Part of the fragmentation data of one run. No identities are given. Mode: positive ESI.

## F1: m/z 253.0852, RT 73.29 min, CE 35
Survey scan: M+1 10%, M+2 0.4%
129.0770	9
130.0583	9
130.9199	6
151.0056	100
152.0416	96
153.0350	19
168.0982	5
186.1317	5
212.2630	6
226.1935	7
227.1538	9
238.2926	5
239.1930	36
240.1602	8

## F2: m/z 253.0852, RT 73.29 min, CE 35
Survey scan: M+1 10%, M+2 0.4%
106.8840	6
147.0296	4
151.0597	100
167.0647	3
183.2069	3
197.0037	6
205.1497	4
226.1808	9
238.0894	30
251.1567	10

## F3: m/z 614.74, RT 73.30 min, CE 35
308.3635	13
316.3195	100
317.1606	79
343.0925	27
344.3426	12
350.1169	12
357.7886	17
362.2498	47
363.0594	40
568.1992	41
569.4178	20
576.1638	25
595.9128	72
597.8698	52

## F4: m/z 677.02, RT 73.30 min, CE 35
257.9636	20
334.8355	17
424.5013	100
431.0923	22
550.8609	38
576.0505	29
588.3905	44
604.4476	20
617.4064	75
631.0059	28
641.1980	23
655.3013	22
658.3743	33
659.3659	64

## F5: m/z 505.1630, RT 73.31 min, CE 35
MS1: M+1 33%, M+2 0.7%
231.9613	10
243.0238	8
254.2334	100
255.1354	62
293.3330	9
353.2374	9
383.1454	16
405.3340	8
440.2995	9
463.2514	19
463.8863	9
469.1717	16
489.4108	38
490.2957	13

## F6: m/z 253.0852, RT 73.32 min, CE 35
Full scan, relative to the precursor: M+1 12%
122.8555	4
128.9730	11
150.9391	100
151.9593	6
175.9406	4
179.1391	5
181.9306	5
185.1596	7
190.0845	8
194.0386	3
197.2302	8
225.2199	3
225.8873	5
238.1667	12

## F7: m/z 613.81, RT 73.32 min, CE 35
251.1033	9
315.0255	20
317.0558	7
326.0056	8
343.0179	12
361.1000	100
362.0483	22
487.5384	17
526.2801	6
535.2303	9
567.2985	15
568.2603	12
595.2036	37
596.1690	37

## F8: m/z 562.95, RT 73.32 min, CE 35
310.1622	35
329.2352	36
388.2036	85
406.7902	30
449.2251	18
471.4727	35
487.8259	100
504.2927	41
525.0844	57

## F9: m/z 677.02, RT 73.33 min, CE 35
212.2472	22
369.2603	31
408.0158	22
424.1229	19
425.2057	15
457.8208	16
478.9409	24
484.8159	23
551.4692	13
626.0429	29
640.9743	26
642.2181	17
643.5527	100
648.1051	24

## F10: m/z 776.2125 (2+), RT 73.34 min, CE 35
309.1521	34
439.5232	59
506.9813	30
522.2752	44
523.1816	70
524.6173	100
655.1862	20
740.3463	72
758.6961	30
759.6370	37
774.5705	24

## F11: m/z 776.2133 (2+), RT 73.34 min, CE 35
277.1929	16
302.2008	18
375.5612	14
394.3362	11
480.1807	52
524.2334	25
718.4947	46
739.6132	14
757.5732	100
759.5758	27
813.8216	23
868.2239	18
945.5451	44
1441.1007	10

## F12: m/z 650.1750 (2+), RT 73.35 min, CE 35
524.2977	100

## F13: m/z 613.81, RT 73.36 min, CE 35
253.3150	13
315.1038	20
356.2050	18
361.1261	100
365.3216	12
380.0886	38
423.6952	26
437.8386	14
553.5472	16
571.5854	15
581.9737	19
586.3718	17
595.4866	15
596.1843	21

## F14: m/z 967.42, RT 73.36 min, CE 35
449.2814	66
454.1412	93
694.7717	24
715.1539	81
884.3731	100
899.4067	15
921.2310	46
949.3520	13

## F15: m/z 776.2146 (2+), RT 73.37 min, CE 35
523.9781	33
533.2762	24
556.2444	26
567.3851	15
650.2115	100
654.9321	11
655.5385	12
666.9223	10
716.1342	42
733.2079	20
741.0251	13
758.5469	20
759.2369	57
1043.4167	42

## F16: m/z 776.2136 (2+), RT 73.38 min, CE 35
523.9255	100
595.1995	82
611.2377	96

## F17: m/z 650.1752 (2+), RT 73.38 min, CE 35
398.0825	6
524.1621	100

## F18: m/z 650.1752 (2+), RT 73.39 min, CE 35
398.1701	6
524.1135	100
524.8035	22

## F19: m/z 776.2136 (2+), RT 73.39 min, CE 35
461.0200	34
506.8132	82
545.9304	100
642.1926	75
656.1973	49
759.1873	57
1023.9392	15

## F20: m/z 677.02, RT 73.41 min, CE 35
285.0479	100
375.1318	27
424.3354	32
446.4559	39
628.7098	70
658.4579	72
659.4142	82

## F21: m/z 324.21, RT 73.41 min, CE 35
212.1870	3
268.1466	100

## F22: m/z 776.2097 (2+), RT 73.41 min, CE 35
525.2637	69
698.9675	61
730.7713	99
741.3060	100
1277.0226	73

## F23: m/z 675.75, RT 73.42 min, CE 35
333.0493	18
341.1426	37
419.0853	23
423.1921	36
424.1284	22
471.7740	31
539.4722	28
599.3637	29
600.6103	67
611.2947	36
619.5130	21
626.6796	41
639.4454	100
657.5753	21

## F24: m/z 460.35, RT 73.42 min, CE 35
226.9711	30
236.0064	13
244.9408	15
288.7162	15
314.7045	28
341.3842	17
350.9727	52
369.9659	11
370.9707	16
386.0262	15
397.3972	100
424.4211	15
441.8104	47
443.4045	50

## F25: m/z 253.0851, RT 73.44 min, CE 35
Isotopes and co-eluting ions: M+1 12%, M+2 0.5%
102.9652	4
122.8969	4
128.9342	4
151.0358	100
152.0656	8
157.0629	2
185.0073	2
197.2223	3
198.1191	2
225.2371	10
238.1294	20

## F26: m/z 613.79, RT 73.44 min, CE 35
191.9181	14
213.2430	8
279.2593	17
350.3495	21
361.1491	71
362.3698	9
505.2186	10
516.2212	9
523.3534	26
541.2830	38
567.4471	19
586.1635	13
595.4537	52
596.4401	100

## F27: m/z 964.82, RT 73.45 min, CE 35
575.1343	27
711.3080	100
748.6488	67
945.8851	26
950.7271	71

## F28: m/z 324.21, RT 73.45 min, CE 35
212.0317	3
268.2181	100

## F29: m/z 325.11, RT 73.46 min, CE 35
212.1170	4
247.2189	2
253.0963	2
268.1251	100
269.2263	55
288.8843	14
307.2690	9

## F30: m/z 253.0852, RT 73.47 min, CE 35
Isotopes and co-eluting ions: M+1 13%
102.9175	3
129.0670	7
129.9067	4
141.0308	3
151.0084	100
152.0761	8
155.0743	4
167.0314	5
169.1021	4
178.9482	5
184.9512	5
197.0634	8
225.0393	13
238.0962	22

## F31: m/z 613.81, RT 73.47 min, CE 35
223.2431	14
315.1263	16
330.2348	25
331.1917	14
341.9915	31
360.3509	16
361.3550	20
416.8575	24
480.8407	29
512.4025	19
567.3358	51
569.6666	69
586.2784	57
595.1832	100

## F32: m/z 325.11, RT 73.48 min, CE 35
144.8290	3
163.1457	5
212.0924	2
242.9588	2
247.1982	3
261.3052	3
268.2252	71
269.2745	100
271.1431	7
288.9083	30
307.1946	12

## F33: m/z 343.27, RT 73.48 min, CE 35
242.9833	3
246.9016	2
307.2552	5
325.2577	100

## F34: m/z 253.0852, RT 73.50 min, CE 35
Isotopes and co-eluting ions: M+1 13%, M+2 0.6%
104.9912	2
129.0802	4
151.0170	100
151.9575	3
167.0149	2
169.1361	4
197.0855	10
225.1040	5
238.1468	16
253.0892	50

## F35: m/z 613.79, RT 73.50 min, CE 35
225.2877	29
283.2358	36
332.9651	20
361.0237	25
443.0585	9
503.9641	37
523.9451	31
541.8864	14
553.6675	12
570.5229	14
572.8547	24
595.4082	100
596.2966	36
599.8572	9

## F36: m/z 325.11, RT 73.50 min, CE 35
212.1875	3
247.2640	3
258.7692	4
268.1977	88
269.1645	100
271.1033	10
288.8190	27
307.1285	25

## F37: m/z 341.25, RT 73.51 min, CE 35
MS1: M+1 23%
109.1050	3
187.0298	3
203.2296	3
207.2341	2
279.7462	4
299.2932	2
305.2061	5
323.2661	100

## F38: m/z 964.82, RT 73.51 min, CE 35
302.2949	100
509.7205	53

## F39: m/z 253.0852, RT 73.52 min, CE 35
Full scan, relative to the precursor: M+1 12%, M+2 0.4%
129.1532	1
151.0482	17
151.9906	5
167.1587	1
184.9414	1
196.9877	1
225.1899	2
226.2091	1
238.1310	4
239.1208	2
251.1902	1
253.0872	100

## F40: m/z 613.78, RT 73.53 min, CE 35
219.0943	21
236.1228	28
244.9932	47
274.0104	22
404.3368	64
475.0749	22
517.0919	44
566.8839	17
570.0505	43
594.9936	44
595.6295	46
596.3474	100
597.2346	65
598.7264	78

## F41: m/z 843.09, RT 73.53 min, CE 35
477.3022	23
486.8502	47
510.3104	53
536.4194	34
590.2115	40
607.6076	44
657.3182	51
694.2368	100
739.6802	33
771.3223	62
772.2825	50
788.4700	47
796.9627	73
825.0043	69

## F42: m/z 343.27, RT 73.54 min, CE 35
307.2330	4
325.2429	100

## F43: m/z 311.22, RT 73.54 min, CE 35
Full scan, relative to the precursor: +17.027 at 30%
180.7951	2
253.1828	6
265.3218	3
267.2453	2
269.0435	3
275.2622	11
293.2143	100

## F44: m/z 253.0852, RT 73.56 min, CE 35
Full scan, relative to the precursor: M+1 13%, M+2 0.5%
128.9276	1
130.0501	1
151.0619	18
152.0560	4
166.9199	1
169.0777	1
185.2095	1
197.0185	2
211.0391	1
225.1778	2
226.2564	1
238.2696	2
239.1976	2
253.0842	100

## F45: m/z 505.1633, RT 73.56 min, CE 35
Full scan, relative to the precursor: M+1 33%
215.8887	4
253.1260	100
318.2502	5
342.9713	2
365.1734	3
385.0445	7
409.2760	2
445.1419	4
455.0628	4
458.7921	3
466.5544	5
469.3777	2
473.4174	3
486.6772	22

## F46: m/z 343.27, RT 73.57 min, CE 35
282.9539	3
294.3052	3
312.2689	3
325.2661	100

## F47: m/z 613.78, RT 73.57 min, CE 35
343.1102	32
344.1948	27
361.1970	20
434.0710	37
445.1974	26
471.5110	31
517.4900	19
524.1165	30
532.5092	44
534.8014	75
539.1425	28
577.0274	35
594.9000	22
596.1238	100

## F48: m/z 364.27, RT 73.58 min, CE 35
108.8546	14
179.2137	10
203.2589	17
241.2913	17
245.2335	11
292.2108	10
295.2201	19
297.0817	16
305.0932	89
315.2344	12
328.1163	28
329.0019	15
346.2617	100
347.1493	81

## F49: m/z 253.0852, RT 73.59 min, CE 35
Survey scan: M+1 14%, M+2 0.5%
128.9507	6
130.0587	3
150.9483	100
151.9143	27
166.0739	4
168.2170	5
179.1789	4
186.1246	3
197.2224	4
198.1456	4
225.1479	14
226.1887	10
238.0825	36
238.9993	16

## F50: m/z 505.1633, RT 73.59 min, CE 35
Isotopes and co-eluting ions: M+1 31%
249.2106	3
253.1091	100
351.2659	3
357.2244	4
370.8330	2
375.0212	7
445.3764	4
458.9775	3
474.9081	2
484.1411	4
484.8131	3
487.4175	8

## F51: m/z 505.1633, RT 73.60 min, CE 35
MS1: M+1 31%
221.0621	12
253.1583	59
254.1691	100
297.2833	27
384.2268	27
405.8899	13
421.1625	18
446.0314	11
470.2417	27
483.4051	12
484.9721	12
487.4387	36
488.2107	38
489.2925	23

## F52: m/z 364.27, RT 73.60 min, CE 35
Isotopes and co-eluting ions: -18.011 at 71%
125.0310	10
135.0523	13
147.0026	8
153.1433	13
184.9998	20
191.1753	12
237.0828	17
277.3125	9
305.1464	88
329.2413	22
342.8770	8
346.1414	100
347.2654	65
355.1330	10

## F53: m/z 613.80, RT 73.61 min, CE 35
293.0136	55
523.2058	100
553.2037	75
565.7031	30
597.1400	45

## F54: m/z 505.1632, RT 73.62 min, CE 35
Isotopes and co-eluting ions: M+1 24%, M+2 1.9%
253.1648	100
290.9347	4
337.3109	5
376.3016	6
401.8895	2
434.8330	5
450.7035	6
455.4295	16
456.5252	3
473.2010	3
486.8172	7

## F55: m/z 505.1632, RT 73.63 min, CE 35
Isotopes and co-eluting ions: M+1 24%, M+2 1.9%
253.2082	41
254.1185	24
279.0661	20
291.3444	37
363.2604	15
374.0637	10
447.1433	15
457.3665	22
460.7139	16
464.1742	25
473.9475	12
487.4284	21
488.3399	100
497.5925	29

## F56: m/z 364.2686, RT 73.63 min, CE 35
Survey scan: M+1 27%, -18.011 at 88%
137.1341	12
154.9836	11
203.2181	16
237.0323	10
261.9504	8
277.2589	17
295.3089	11
305.1130	100
323.1342	9
328.8111	13
335.9419	8
346.0898	55
347.1726	61
355.1743	12

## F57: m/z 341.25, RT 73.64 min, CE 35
135.0187	3
247.2979	4
277.3385	2
295.2908	2
297.3018	2
323.2656	100

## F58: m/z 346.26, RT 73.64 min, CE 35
194.9944	15
199.1667	21
235.1102	30
239.3021	24
253.2240	17
254.2376	25
254.9492	18
275.1835	50
278.9136	17
293.2064	57
297.0122	26
311.2818	25
328.1686	100
329.1211	45

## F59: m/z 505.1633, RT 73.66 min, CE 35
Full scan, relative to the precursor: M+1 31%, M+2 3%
240.8293	9
253.1600	100
254.2638	58
404.0348	7
416.3269	18
420.2097	8
445.3570	15
457.3009	12
459.3079	20
470.8668	10
485.2693	13
487.7234	39
490.7787	9
497.0347	19

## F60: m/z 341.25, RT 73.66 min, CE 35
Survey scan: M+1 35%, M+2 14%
121.0112	7
190.9473	3
195.0978	2
197.0283	2
212.9131	6
217.1624	4
245.0489	2
251.3076	14
295.1619	5
300.8484	2
305.3179	4
323.4017	100

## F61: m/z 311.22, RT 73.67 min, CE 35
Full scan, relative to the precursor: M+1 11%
181.0800	3
211.0659	4
252.9955	6
265.2686	4
275.2033	18
283.1756	3
293.1842	100
294.2106	3

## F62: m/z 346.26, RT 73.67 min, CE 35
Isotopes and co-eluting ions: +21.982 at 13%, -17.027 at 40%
126.9895	22
179.0020	21
211.2161	28
235.2794	20
239.1998	19
241.2559	30
253.1613	24
275.0914	60
293.2642	87
297.1398	19
310.2629	57
310.9984	37
328.0813	100
328.9297	61

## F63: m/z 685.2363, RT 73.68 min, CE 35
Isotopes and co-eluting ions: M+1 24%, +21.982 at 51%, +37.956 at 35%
269.2804	17
434.0037	48
442.1406	43
457.2284	45
481.6741	21
583.3909	14
639.8238	100
668.0638	38

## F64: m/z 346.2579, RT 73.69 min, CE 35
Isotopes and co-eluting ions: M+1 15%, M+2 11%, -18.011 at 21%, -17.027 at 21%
127.1709	14
153.0150	16
183.1376	20
193.1111	29
195.0266	28
219.0467	16
235.0990	33
239.1395	32
241.1448	29
248.8707	17
275.2523	100
287.2884	17
293.2986	62
297.3178	30

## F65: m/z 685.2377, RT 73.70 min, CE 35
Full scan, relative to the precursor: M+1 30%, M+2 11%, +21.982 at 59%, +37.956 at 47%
312.8192	48
427.1425	60
626.0287	89
648.5851	97
649.6608	100
666.9343	34

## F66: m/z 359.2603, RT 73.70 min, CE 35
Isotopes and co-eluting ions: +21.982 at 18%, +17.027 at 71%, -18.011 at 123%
216.9312	3
221.1475	4
224.9219	3
233.2170	2
251.2367	11
255.2440	6
271.1043	2
281.2340	4
288.0181	3
299.0822	2
323.2412	8
330.7478	11
339.1863	4
341.3261	100

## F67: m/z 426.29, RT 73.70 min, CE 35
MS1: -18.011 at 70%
239.1190	13
265.2843	13
269.1855	7
285.2462	17
332.3908	25
356.8183	14
363.0918	14
380.1332	12
385.1524	21
391.0827	26
395.2770	10
408.1853	100
409.3577	17
410.8468	8

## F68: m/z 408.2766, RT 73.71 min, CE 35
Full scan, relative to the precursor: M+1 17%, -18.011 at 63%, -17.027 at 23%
141.1345	13
183.0390	7
204.2360	8
265.2346	9
323.1383	15
337.1608	21
340.2054	6
341.1689	22
344.8996	7
355.3168	26
359.2412	11
372.3845	14
390.2614	100
391.3250	29

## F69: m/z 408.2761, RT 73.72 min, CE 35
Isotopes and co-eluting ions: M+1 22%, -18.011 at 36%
147.1049	2
195.1623	11
200.8659	5
208.9676	3
212.9637	4
314.3256	16
341.1937	12
348.2080	2
349.4314	3
366.9466	11
372.2284	4
376.8554	3
390.3641	100
391.3217	13

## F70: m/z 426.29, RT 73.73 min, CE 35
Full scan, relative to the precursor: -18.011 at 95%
161.0714	10
170.1399	11
229.9345	10
280.9410	10
300.9853	7
321.2802	14
332.3472	10
336.1255	10
359.1034	11
377.3163	10
382.4266	14
383.9799	9
391.4567	9
408.2560	100

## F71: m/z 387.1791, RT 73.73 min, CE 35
127.0324	13
232.9953	27
263.0575	66
265.1478	11
281.0377	48
293.3004	9
313.1355	10
327.2917	13
329.3096	14
337.3836	12
351.3783	11
368.4006	27
369.1902	100
370.1091	11

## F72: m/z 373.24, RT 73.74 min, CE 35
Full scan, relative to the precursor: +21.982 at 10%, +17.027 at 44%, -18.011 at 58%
183.1334	6
215.2308	4
223.1792	3
269.1068	5
281.1236	19
295.3566	4
297.3637	6
299.3242	10
309.1561	7
327.1778	5
337.2985	3
355.2126	100

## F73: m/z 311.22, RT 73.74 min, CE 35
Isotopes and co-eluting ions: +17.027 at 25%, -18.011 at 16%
154.8285	3
209.0475	3
211.1623	3
247.2399	3
251.1180	4
252.8744	2
265.1169	3
269.1190	4
275.2215	7
293.2050	100

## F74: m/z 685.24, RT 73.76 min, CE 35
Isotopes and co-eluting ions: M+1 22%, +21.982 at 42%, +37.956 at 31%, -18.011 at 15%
409.0368	12
433.7543	15
503.9619	12
555.2911	40
641.4719	100
666.9952	69

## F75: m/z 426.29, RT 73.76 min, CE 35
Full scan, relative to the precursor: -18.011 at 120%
211.1292	29
227.0141	12
257.2292	19
280.9588	24
285.1268	29
316.3526	13
381.0779	15
382.2301	22
385.3693	13
390.2368	100
403.8214	36
407.6933	69
408.4643	15
409.1893	38

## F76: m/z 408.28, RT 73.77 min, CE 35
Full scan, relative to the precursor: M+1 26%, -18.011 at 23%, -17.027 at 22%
200.9954	68
204.1182	27
230.7845	47
231.8578	25
255.2690	61
279.1666	69
287.1630	25
323.2469	55
337.2987	71
355.0869	31
359.2266	88
372.7284	32
377.3355	34
391.3650	100

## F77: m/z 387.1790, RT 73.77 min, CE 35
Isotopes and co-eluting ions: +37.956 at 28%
155.0623	7
262.9979	21
281.1082	54
295.0840	7
297.2994	7
299.0898	15
302.7975	8
309.0898	7
338.2369	10
349.1297	12
358.4438	7
368.2819	20
369.2678	100
378.4151	7

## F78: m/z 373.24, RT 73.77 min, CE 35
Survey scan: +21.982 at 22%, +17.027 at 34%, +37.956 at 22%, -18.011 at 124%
186.9968	6
197.0348	6
210.8240	6
239.1075	6
247.1785	6
265.1205	12
269.2790	11
279.2658	15
283.1838	12
297.3217	9
337.2461	18
354.3432	10
355.1828	100
355.9757	12

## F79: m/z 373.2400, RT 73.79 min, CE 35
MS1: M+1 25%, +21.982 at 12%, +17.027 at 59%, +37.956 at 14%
133.0367	4
211.0275	4
212.9704	8
224.8932	5
242.9900	10
263.0690	6
279.3442	24
283.0194	15
297.2416	7
327.3259	5
331.1690	16
337.1553	58
355.2739	100
358.0576	4

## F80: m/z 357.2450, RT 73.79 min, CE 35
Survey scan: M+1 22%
132.9827	3
142.9904	7
183.0425	3
219.1919	3
247.1273	4
251.3169	37
252.8395	3
259.2875	2
273.0322	2
318.0715	5
328.1572	5
335.7465	3
341.2563	100
342.2202	3

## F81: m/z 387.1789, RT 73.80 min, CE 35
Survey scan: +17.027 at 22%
118.9590	17
127.0210	13
137.0459	33
202.9423	20
225.0144	14
262.9761	66
265.1838	53
278.9673	53
281.2149	79
312.8355	11
341.2867	12
368.4481	45
369.3349	100
378.3175	73

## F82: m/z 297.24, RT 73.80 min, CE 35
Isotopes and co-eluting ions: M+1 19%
153.1496	3
179.1537	2
197.0305	3
221.2166	4
237.2972	3
239.1848	6
251.0972	4
255.7357	4
261.1755	13
265.1422	6
268.9753	2
279.1941	100

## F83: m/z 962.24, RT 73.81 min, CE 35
273.9418	100
441.0914	92
874.0519	17
898.2579	18
944.6384	82

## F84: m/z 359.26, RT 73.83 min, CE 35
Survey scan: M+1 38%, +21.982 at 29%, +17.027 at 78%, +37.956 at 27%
187.0784	4
209.2527	3
251.1614	15
265.2568	12
273.1444	6
289.3284	4
292.2439	4
295.9491	2
315.7090	2
323.2676	13
327.8222	3
341.3177	100
342.7826	2
350.7658	3

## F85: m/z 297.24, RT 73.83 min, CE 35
169.0250	4
178.8472	2
225.1006	3
239.2675	7
243.1308	3
279.1823	100

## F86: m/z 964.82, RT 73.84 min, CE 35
390.1721	17
709.5753	100
824.5489	90
874.1552	85
893.4233	70
922.7396	52
928.3322	29

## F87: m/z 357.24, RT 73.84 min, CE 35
244.7751	3
263.2582	3
296.7731	3
315.8148	3
321.2488	18
325.7268	3
339.2693	100
340.3054	2

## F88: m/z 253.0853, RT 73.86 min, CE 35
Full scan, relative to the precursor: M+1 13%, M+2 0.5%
128.9920	20
141.0704	4
147.1525	4
150.9579	100
151.9410	14
167.0107	4
169.1617	6
184.2135	3
194.1459	4
197.1629	4
225.0863	20
235.2140	8
238.1257	23
251.2679	5

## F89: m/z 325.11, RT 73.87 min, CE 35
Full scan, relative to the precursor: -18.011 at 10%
211.9358	3
213.0913	4
268.1565	100
269.1978	82
279.2882	2
288.8381	17
307.1586	16

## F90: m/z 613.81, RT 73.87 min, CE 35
308.8535	22
356.9768	70
358.0238	41
367.3064	89
404.3835	83
430.4664	19
490.2867	90
499.5145	32
501.2755	47
508.4283	46
576.1391	28
582.6486	100
595.2914	29
606.7101	26

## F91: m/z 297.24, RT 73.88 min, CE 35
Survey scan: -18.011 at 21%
96.9996	4
124.8960	4
137.1131	5
203.0712	11
221.2660	7
239.0325	11
250.0272	12
265.2302	11
279.3151	100
288.2368	13

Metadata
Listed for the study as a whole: food metagenome, blank sample
Mass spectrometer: LTQ-FT (Thermo Fisher Scientific)
Sample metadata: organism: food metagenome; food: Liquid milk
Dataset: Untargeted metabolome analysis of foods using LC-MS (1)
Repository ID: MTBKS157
